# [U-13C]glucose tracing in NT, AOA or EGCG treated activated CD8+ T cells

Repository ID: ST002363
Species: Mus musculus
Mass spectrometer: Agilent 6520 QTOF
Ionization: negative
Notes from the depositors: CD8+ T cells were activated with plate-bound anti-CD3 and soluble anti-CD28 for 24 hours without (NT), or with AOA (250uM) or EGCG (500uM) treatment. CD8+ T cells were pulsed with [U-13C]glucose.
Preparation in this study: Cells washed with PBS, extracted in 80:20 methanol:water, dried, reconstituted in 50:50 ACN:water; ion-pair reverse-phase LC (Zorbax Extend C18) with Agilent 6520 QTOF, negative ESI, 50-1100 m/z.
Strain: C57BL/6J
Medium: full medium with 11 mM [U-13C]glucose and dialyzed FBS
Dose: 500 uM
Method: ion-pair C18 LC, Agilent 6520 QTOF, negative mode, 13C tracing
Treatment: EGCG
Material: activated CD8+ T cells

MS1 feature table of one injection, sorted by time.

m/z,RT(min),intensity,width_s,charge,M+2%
1084.221,5.92,2.2e3,6,-,-
769.450,5.92,2.1e3,6,-,-
450.687,5.92,2.0e3,2,-,-
997.283,5.92,1.8e3,6,-,-
1378.012,5.92,1.7e3,6,-,-
1262.093,5.92,1.6e3,6,-,-
1202.136,5.92,1.6e3,6,1,-
1056.239,5.92,1.6e3,7,-,-
1149.175,5.92,1.1e3,6,-,-
566.589,5.92,4.3e3,6,-,-
590.572,5.92,4.2e3,7,-,-
679.509,5.92,3.8e3,7,-,-
591.571,5.92,3.8e3,7,-,-
1024.265,5.92,3.4e3,7,-,-
508.635,5.92,3.2e3,4,-,-
274.793,5.92,2.8e3,7,-,-
450.695,5.92,2.4e3,6,-,-
1324.050,5.92,2.3e3,7,-,-
709.488,5.92,1.5e3,7,-,-
762.452,5.92,1.4e3,7,-,-
1055.242,5.92,1.4e3,6,-,-
1150.176,5.92,1.3e3,7,1,-
1003.281,5.92,1.3e3,6,-,-
1207.139,5.92,1.1e3,3,-,-
766.446,5.92,4.2e3,7,-,-
793.428,5.92,3.6e3,7,-,-
825.404,5.92,3.2e3,7,-,-
911.343,5.92,3.0e3,7,-,-
941.322,5.92,2.9e3,6,1,-
332.752,5.92,2.7e3,7,-,-
1176.156,5.92,1.5e3,6,-,-
1232.116,5.92,1.5e3,6,1,-
645.535,5.92,1.5e3,6,-,-
1208.134,5.92,1.4e3,6,-,-
740.465,5.93,4.3e3,7,1,-
764.448,5.93,3.8e3,7,-,-
1148.175,5.93,2.3e3,6,-,-
652.531,5.93,2.3e3,6,-,-
1087.219,5.93,1.9e3,6,-,-
1116.197,5.93,1.9e3,6,1,-
1380.010,5.93,1.9e3,6,1,81
708.487,5.93,1.8e3,5,-,-
594.576,5.93,1.7e3,2,-,-
1115.199,5.93,1.6e3,6,-,-
1235.112,5.93,1.4e3,6,1,-
1263.092,5.93,1.4e3,6,-,-
684.520,5.93,2.9e3,6,-,-
916.342,5.93,2.8e3,7,-,-
739.468,5.93,2.5e3,7,-,-
827.405,5.93,2.1e3,7,1,68
1206.132,5.93,1.9e3,6,-,-
857.386,5.93,1.7e3,5,-,-
156.878,5.93,1.6e3,7,-,-
1060.238,5.93,1.5e3,6,-,-
1091.219,5.93,1.2e3,7,-,-
1292.072,5.93,1.1e3,6,1,92
1326.048,5.94,1.7e3,6,-,-
944.324,5.94,1.7e3,7,1,56
688.536,5.94,3.6e3,1,-,-
456.701,5.94,3.0e3,3,-,-
976.303,5.94,2.5e3,7,1,-
744.488,5.94,2.1e3,1,-,-
862.405,5.94,2.1e3,7,-,-
683.518,5.94,2.0e3,4,-,-
978.322,5.94,1.9e3,2,-,-
625.561,5.94,1.4e3,7,-,-
888.370,5.94,1.3e3,3,-,-
887.368,5.94,1.3e3,7,-,-
830.423,5.94,1.3e3,1,-,-
458.700,5.94,1.1e3,4,-,-
596.584,5.94,1.1e3,5,-,-
628.578,5.95,4.6e3,2,-,-
338.786,5.95,4.5e3,1,-,-
804.451,5.95,4.4e3,1,-,-
630.577,5.95,4.3e3,1,-,-
396.745,5.95,4.3e3,1,-,-
514.659,5.95,4.3e3,1,-,-
686.534,5.95,4.2e3,2,-,-
334.791,5.95,4.1e3,3,-,-
572.619,5.95,3.9e3,1,-,-
806.450,5.95,3.8e3,1,-,-
450.704,5.95,3.3e3,1,-,-
392.748,5.95,3.0e3,6,-,-
690.533,5.95,2.5e3,1,-,-
574.616,5.95,2.3e3,1,-,-
746.493,5.95,2.1e3,1,-,-
980.323,5.95,1.8e3,1,-,-
516.656,5.95,1.7e3,1,-,-
398.740,5.95,1.6e3,2,-,-
340.781,5.95,1.5e3,2,-,-
982.327,5.95,1.5e3,1,-,-
627.570,5.95,1.3e3,1,-,-
346.817,5.95,4.5e3,1,-,-
462.734,5.95,4.2e3,1,-,-
520.690,5.95,4.1e3,1,-,-
404.775,5.95,3.8e3,1,-,-
522.690,5.95,3.7e3,1,-,-
464.732,5.95,3.6e3,1,-,-
344.820,5.95,3.4e3,1,-,-
136.982,5.95,3.2e3,1,-,-
